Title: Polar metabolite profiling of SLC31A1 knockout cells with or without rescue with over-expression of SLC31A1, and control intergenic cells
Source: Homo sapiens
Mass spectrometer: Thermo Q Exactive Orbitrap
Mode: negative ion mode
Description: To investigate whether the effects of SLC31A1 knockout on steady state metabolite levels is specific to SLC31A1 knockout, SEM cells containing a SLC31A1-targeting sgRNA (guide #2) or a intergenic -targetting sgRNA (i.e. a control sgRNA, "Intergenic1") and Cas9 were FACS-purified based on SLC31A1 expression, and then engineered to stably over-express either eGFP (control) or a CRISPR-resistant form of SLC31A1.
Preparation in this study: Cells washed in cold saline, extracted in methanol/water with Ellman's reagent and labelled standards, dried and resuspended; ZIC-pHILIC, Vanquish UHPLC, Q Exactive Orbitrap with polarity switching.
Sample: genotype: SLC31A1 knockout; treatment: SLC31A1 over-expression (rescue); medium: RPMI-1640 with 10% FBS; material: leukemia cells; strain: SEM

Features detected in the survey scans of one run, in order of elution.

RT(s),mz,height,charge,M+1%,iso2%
544,197.022,3.8e5,-,-,-
544,165.002,3.6e5,-,-,-
545,92.048,7.8e5,-,-,-
545,184.955,6.4e5,-,-,-
545,187.022,5.7e5,-,-,-
545,121.012,3.9e5,-,-,-
547,264.966,9.2e5,-,-,-
547,141.980,4.5e5,-,-,-
547,331.093,3.8e5,-,-,-
548,486.977,1.3e6,-,-,-
548,295.885,1.0e6,-,-,-
548,391.969,3.6e5,-,-,-
548,366.085,8.6e5,1,13,-
548,381.085,6.8e5,-,-,-
548,377.054,5.9e5,-,-,-
548,353.923,4.5e5,-,-,-
548,179.056,3.7e5,-,-,-
550,472.064,7.6e5,1,19,20
550,279.017,4.7e5,-,-,-
550,198.934,2.0e6,-,-,-
550,297.883,8.8e5,-,-,-
550,260.934,6.3e5,-,-,-
550,335.062,4.3e5,-,-,-
551,360.971,7.7e5,-,-,-
551,278.982,4.1e5,-,-,-
552,342.961,6.6e5,-,-,-
552,243.932,3.6e5,-,-,-
552,240.001,3.2e5,-,-,-
553,106.996,3.3e6,-,-,-
553,168.043,3.2e6,-,-,-
553,257.982,1.6e6,-,-,-
553,309.916,1.3e6,-,-,-
553,125.900,3.2e5,-,-,-
554,235.046,5.3e5,-,-,-
555,121.030,3.8e6,-,-,-
555,346.056,2.8e6,1,12,6
555,430.998,2.2e6,1,20,-
555,243.018,8.7e5,-,-,-
555,123.902,7.5e5,-,-,-
555,264.983,5.7e5,-,-,-
555,698.080,5.1e5,1,42,-
555,350.987,5.0e5,-,-,-
555,421.006,3.7e5,-,-,-
555,445.068,3.4e5,-,-,-
556,282.994,6.1e5,-,-,-
556,244.046,3.7e5,-,-,-
556,115.004,3.5e6,-,-,-
556,321.081,2.2e6,1,15,6
556,166.054,5.6e5,-,-,-
556,249.025,5.1e5,-,-,-
556,727.045,4.2e5,-,-,-
556,394.987,4.0e5,-,-,-
556,333.058,3.9e5,-,-,-
558,313.113,3.9e5,-,-,-
558,245.078,7.9e5,-,-,-
558,576.031,4.6e5,-,-,-
558,270.967,3.9e5,-,-,-
560,121.030,4.2e6,1,9,-
560,127.051,4.1e6,1,6,6
560,167.044,1.6e6,-,-,-
560,199.036,1.5e6,-,-,-
560,100.934,7.4e5,-,-,-
560,182.987,6.2e5,-,-,-
560,125.006,5.8e5,-,-,-
560,241.012,3.7e5,-,-,-
560,478.069,3.7e5,-,-,-
560,321.028,3.6e5,-,-,-
560,146.059,3.5e5,-,-,-
560,197.977,3.4e5,-,-,-
561,130.999,3.8e6,-,-,-
561,173.045,9.3e5,-,-,-
561,299.025,7.5e5,-,-,-
561,292.059,6.6e5,-,-,-
561,787.118,6.4e5,-,-,-
561,215.068,6.1e5,-,-,-
561,109.041,5.0e5,-,-,-
561,377.002,4.9e5,-,-,-
561,227.024,4.7e5,-,-,-
561,215.020,4.2e5,-,-,-
561,487.179,4.2e5,-,-,-
561,202.036,4.2e5,-,-,-
561,244.940,3.6e5,-,-,-
562,330.040,5.6e5,-,-,-
562,679.024,3.4e5,1,35,-
563,218.067,4.0e6,1,10,-
563,121.041,8.1e5,-,-,-
563,224.024,6.2e5,-,-,-
563,141.019,5.6e5,-,-,-
563,123.009,5.1e5,-,-,-
563,119.035,4.9e5,-,-,-
563,316.961,4.9e5,-,-,-
563,156.981,4.7e5,-,-,-
563,379.082,4.6e5,-,-,-
563,194.013,4.5e5,-,-,-
563,94.984,3.2e5,-,-,-
564,267.992,6.0e5,-,-,-
564,259.057,3.8e5,-,-,-
564,459.091,3.6e5,-,-,-
564,271.004,1.9e6,-,-,-
564,249.022,1.4e6,-,-,-
564,252.983,1.0e6,-,-,-
564,138.971,9.2e5,-,-,-
564,473.116,5.8e5,1,13,-
564,257.078,5.7e5,-,-,-
564,157.014,4.6e5,-,-,-
564,519.981,4.3e5,1,26,-
564,199.025,4.3e5,-,-,-
564,297.973,3.5e5,-,-,-
564,197.977,3.5e5,-,-,-
564,96.985,3.4e5,-,-,-
566,503.126,1.0e6,-,-,-
566,125.007,7.8e5,-,-,-
566,164.000,3.7e5,-,-,-
566,124.003,3.7e5,-,-,-
568,377.086,1.9e6,1,14,-
568,222.043,1.0e6,-,-,-
568,409.099,9.5e5,1,17,-
568,203.020,6.5e5,-,-,-
568,441.035,5.4e5,1,23,-
568,344.976,3.7e5,-,-,-
569,473.163,5.2e5,-,-,-
569,113.036,3.3e6,-,-,-
569,114.020,1.7e6,-,-,-
569,96.977,1.5e6,-,-,-
569,154.947,7.5e5,-,-,-
569,278.043,5.5e5,-,-,-
569,168.971,5.5e5,-,-,-
569,314.966,4.7e5,-,-,-
569,111.020,3.9e5,-,-,-
569,95.025,3.3e5,-,-,-
569,533.137,3.3e5,1,13,-
571,106.996,4.3e6,-,-,-
571,76.970,3.5e6,-,-,-
571,231.062,2.9e6,1,10,-
571,95.980,2.3e6,-,-,-
571,153.028,6.1e5,-,-,-
571,245.030,6.0e5,-,-,-
571,302.100,5.7e5,-,-,-
571,303.036,4.4e5,-,-,-
572,261.073,2.8e6,1,9,-
572,187.025,1.1e6,-,-,-
572,170.046,7.5e5,-,-,-
572,144.067,6.4e5,-,-,-
572,198.954,5.4e5,-,-,-
572,167.994,5.3e5,-,-,-
572,496.887,4.1e5,1,39,-
572,265.019,3.8e5,-,-,-
572,99.045,3.8e5,-,-,-
572,119.976,3.8e5,-,-,-
572,94.984,3.4e5,-,-,-
574,287.982,2.5e6,1,14,-
574,172.958,2.2e6,-,-,-
574,145.051,1.8e6,-,-,-
574,186.004,4.8e5,-,-,-
574,290.945,3.9e5,-,-,-
574,197.996,3.7e5,-,-,-
574,682.129,3.1e5,-,-,-
575,494.891,3.6e6,-,-,-
575,366.988,1.8e6,1,21,-
576,196.903,9.3e5,-,-,-
576,350.861,6.8e5,-,-,-
576,274.881,6.4e5,-,-,-
577,273.883,1.3e6,-,-,-
577,270.889,3.6e5,-,-,-
579,195.906,3.6e6,-,-,-
579,495.893,1.0e6,-,-,-
579,117.929,6.1e5,-,-,-
579,563.986,5.9e5,-,-,-
579,327.908,4.6e5,-,-,-
580,271.987,5.8e5,-,-,-
580,460.961,3.7e6,1,15,5
580,185.987,1.8e6,-,-,-
580,625.950,1.6e6,1,25,16
580,192.911,1.2e6,-,-,-
580,496.924,9.2e5,1,30,-
580,277.944,9.0e5,-,-,-
580,232.046,9.0e5,-,-,-
580,175.025,7.7e5,-,-,-
580,627.983,6.8e5,1,30,-
580,138.986,5.4e5,-,-,-
580,279.036,4.5e5,-,-,-
580,228.945,4.3e5,-,-,-
580,236.988,4.3e5,-,-,-
580,403.942,4.2e5,-,-,-
580,182.046,4.1e5,-,-,-
580,444.966,3.4e5,-,-,-
580,514.035,3.2e5,-,-,-
582,426.955,4.4e5,-,-,-
582,200.056,2.1e6,-,-,-
582,229.047,2.1e6,1,10,-
582,193.035,2.1e6,-,-,-
582,309.019,1.5e6,1,16,-
582,243.062,1.4e6,-,-,-
582,177.040,8.9e5,-,-,-
582,562.057,6.2e5,1,28,6
582,422.004,4.0e5,-,-,-
582,390.982,3.8e5,-,-,-
583,535.028,8.2e5,1,23,-
584,396.998,1.3e6,1,15,-
584,372.971,5.0e5,1,21,-
